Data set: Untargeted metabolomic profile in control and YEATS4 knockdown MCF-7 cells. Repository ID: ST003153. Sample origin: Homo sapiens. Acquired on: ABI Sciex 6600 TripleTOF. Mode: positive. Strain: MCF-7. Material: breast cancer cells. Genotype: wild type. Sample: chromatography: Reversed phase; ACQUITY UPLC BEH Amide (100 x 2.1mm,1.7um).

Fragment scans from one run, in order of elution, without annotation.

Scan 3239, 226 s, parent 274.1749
{"data": [[43.057, 7], [44.051, 7], [57.066, 7], [59.058, 7], [60.081, 13], [71.056, 13], [85.032, 100], [110.981, 13], [162.116, 13], [274.176, 13]]}

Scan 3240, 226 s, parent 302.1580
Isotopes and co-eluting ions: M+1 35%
{"data": [[42.035, 4], [59.061, 100], [70.068, 19], [85.032, 4], [95.088, 3], [112.052, 46], [188.073, 3]]}

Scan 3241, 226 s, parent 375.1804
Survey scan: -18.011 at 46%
{"data": [[59.063, 100], [85.031, 25], [86.098, 50], [96.066, 25], [112.054, 50], [184.956, 50], [226.962, 50], [256.978, 50], [340.137, 75], [375.183, 100]]}

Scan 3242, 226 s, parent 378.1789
{"data": [[70.065, 100], [76.054, 50], [117.844, 50], [120.086, 50], [121.057, 50], [130.058, 50], [135.089, 100], [179.113, 100], [223.137, 100], [249.131, 100]]}

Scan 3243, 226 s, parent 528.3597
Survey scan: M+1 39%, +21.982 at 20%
{"data": [[70.069, 33], [88.041, 33], [112.049, 33], [160.047, 33], [183.157, 100], [211.140, 100], [310.230, 100], [318.216, 67], [415.260, 67], [528.364, 100]]}

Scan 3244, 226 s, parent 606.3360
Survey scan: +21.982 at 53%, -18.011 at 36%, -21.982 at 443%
{"data": [[54.074, 33], [60.055, 33], [74.951, 33], [77.049, 33], [106.101, 33], [120.051, 33], [134.901, 67], [254.806, 67], [528.206, 67], [606.337, 100]]}

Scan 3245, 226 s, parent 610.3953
{"data": [[112.055, 8], [147.067, 8], [184.078, 100], [221.095, 13], [281.067, 13], [300.208, 8], [355.084, 81], [371.124, 8], [415.054, 13], [610.393, 25]]}

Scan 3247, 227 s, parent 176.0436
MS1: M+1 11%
{"data": [[45.036, 7], [56.054, 7], [58.997, 88], [70.066, 14], [84.047, 100], [86.009, 45], [86.992, 28], [105.005, 14], [112.025, 97], [130.034, 14]]}

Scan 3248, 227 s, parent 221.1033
{"data": [[56.050, 67], [61.014, 67], [72.070, 33], [74.066, 33], [84.046, 67], [102.970, 67], [104.055, 67], [158.081, 100], [189.098, 67], [204.119, 67]]}

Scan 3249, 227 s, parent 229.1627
{"data": [[44.053, 4], [56.964, 8], [57.939, 4], [70.068, 67], [86.099, 100], [102.930, 8], [116.075, 27], [146.925, 16], [156.973, 8], [183.101, 22]]}

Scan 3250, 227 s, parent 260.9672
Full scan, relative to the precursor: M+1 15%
{"data": [[58.906, 16], [59.937, 16], [71.060, 16], [86.097, 16], [98.978, 100], [99.987, 16], [101.006, 16], [102.973, 16], [111.053, 16], [116.076, 32]]}

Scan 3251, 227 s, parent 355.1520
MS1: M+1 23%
{"data": [[60.057, 7], [68.063, 7], [86.919, 7], [98.977, 7], [112.052, 100], [123.091, 7], [182.980, 14], [184.951, 7], [210.982, 21], [273.009, 14]]}
